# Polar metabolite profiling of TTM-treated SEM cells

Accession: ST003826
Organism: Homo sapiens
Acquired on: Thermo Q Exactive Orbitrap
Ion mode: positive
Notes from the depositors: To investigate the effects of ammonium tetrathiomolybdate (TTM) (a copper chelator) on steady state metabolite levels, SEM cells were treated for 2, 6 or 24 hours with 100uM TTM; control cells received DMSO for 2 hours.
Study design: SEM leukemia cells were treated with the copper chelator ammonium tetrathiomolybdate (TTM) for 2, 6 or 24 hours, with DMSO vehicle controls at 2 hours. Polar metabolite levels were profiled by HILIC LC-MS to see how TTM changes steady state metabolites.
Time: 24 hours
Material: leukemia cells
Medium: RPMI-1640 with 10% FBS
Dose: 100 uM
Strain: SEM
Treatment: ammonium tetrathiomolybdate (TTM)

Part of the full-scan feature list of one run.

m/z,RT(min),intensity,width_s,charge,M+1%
389.120,8.70,1.7e5,24,-,-
505.169,8.70,1.6e5,13,-,-
114.067,8.70,1.5e5,6,-,-
170.129,8.72,6.9e5,40,-,-
365.120,8.72,6.1e5,17,-,-
430.137,8.72,3.4e5,13,-,-
229.119,8.72,3.3e5,36,-,-
226.093,8.72,3.1e5,16,-,-
452.141,8.72,2.3e5,23,-,-
270.055,8.72,2.2e5,38,-,-
164.092,8.72,2.2e5,14,-,-
136.061,8.72,1.9e5,13,-,-
357.130,8.72,1.5e5,13,-,-
428.141,8.72,1.3e5,25,-,-
482.152,8.74,1.5e5,24,-,-
204.044,8.76,7.4e5,32,-,-
410.131,8.76,6.4e5,23,-,-
318.119,8.76,6.2e5,76,-,-
489.141,8.76,5.1e5,17,-,-
367.135,8.76,3.4e5,24,-,-
297.059,8.76,2.9e5,16,-,-
431.088,8.76,2.8e5,20,-,-
384.115,8.76,2.7e5,18,-,-
142.134,8.76,2.2e5,50,-,-
273.081,8.76,2.2e5,22,-,-
473.266,8.76,2.2e5,289,-,-
314.099,8.76,2.1e5,25,-,-
275.096,8.76,1.8e5,12,-,-
270.061,8.76,1.7e5,12,-,-
448.365,8.76,1.6e5,32,-,-
163.080,8.76,1.6e5,10,-,-
327.120,8.76,1.5e5,22,-,-
317.087,8.76,1.5e5,28,-,-
536.166,8.76,1.5e5,8,-,-
440.142,8.78,5.0e5,24,-,-
317.099,8.78,4.4e5,16,-,-
177.088,8.78,2.5e5,18,-,-
258.055,8.78,2.1e5,40,-,-
355.115,8.78,1.8e5,10,-,-
273.073,8.78,1.7e5,16,-,-
239.067,8.78,1.6e5,12,-,-
354.104,8.78,1.6e5,44,-,-
295.122,8.78,1.5e5,31,-,-
544.177,8.79,3.5e5,30,-,-
101.017,8.79,1.6e5,20,-,-
141.139,8.81,4.9e5,322,-,-
156.150,8.81,1.3e5,7,-,-
236.114,8.81,1.3e5,12,-,-
335.146,8.81,1.3e5,10,-,-
345.094,8.83,3.2e5,21,-,-
291.070,8.83,2.1e5,24,-,-
298.056,8.83,2.0e5,15,-,-
89.108,8.83,1.7e5,50,-,-
363.104,8.83,1.5e5,16,-,-
305.087,8.83,1.5e5,12,-,-
257.067,8.85,6.3e5,15,-,-
323.096,8.85,4.0e5,18,-,-
293.011,8.85,3.0e5,20,-,-
211.020,8.85,3.0e5,23,-,-
269.066,8.85,2.0e5,16,-,-
288.056,8.87,2.7e5,22,-,-
333.108,8.87,2.5e5,29,-,-
412.146,8.87,2.3e5,35,-,-
354.140,8.87,2.2e5,54,-,-
282.062,8.87,1.6e5,13,-,-
167.082,8.87,1.6e5,57,-,-
353.119,8.87,1.5e5,10,-,-
464.141,8.87,1.5e5,9,-,-
210.101,8.87,1.5e5,15,-,-
155.107,8.87,1.3e5,39,-,-
284.088,8.87,1.3e5,6,-,-
378.141,8.87,1.2e5,34,-,-
158.166,8.89,3.5e5,127,-,-
360.141,8.89,3.4e5,18,-,-
300.120,8.89,2.9e5,21,-,-
338.087,8.89,2.4e5,33,-,-
253.083,8.89,2.3e5,31,-,-
665.167,8.89,2.2e5,21,-,-
363.141,8.89,2.0e5,40,-,-
227.067,8.89,1.8e5,38,-,-
158.082,8.89,1.7e5,21,-,-
368.156,8.89,1.6e5,12,-,-
95.061,8.89,1.6e5,62,-,-
131.118,8.89,1.3e5,15,-,-
333.023,8.91,1.9e5,17,-,-
317.049,8.93,3.2e5,40,-,-
373.075,8.95,6.1e5,36,-,-
270.109,8.95,4.2e5,16,-,-
444.115,8.95,3.9e5,17,-,-
414.126,8.95,2.4e5,38,-,-
147.069,8.95,1.7e5,15,-,-
199.181,8.95,1.2e5,31,-,-
293.197,8.95,1.0e5,13,-,-
542.071,8.95,9.6e4,7,-,-
123.056,8.97,8.0e5,20,-,-
368.120,8.97,5.8e5,31,-,-
187.072,8.97,4.1e5,22,-,-
213.051,8.97,3.9e5,15,-,-
332.563,8.97,2.6e5,12,-,-
231.062,8.97,2.5e5,16,-,-
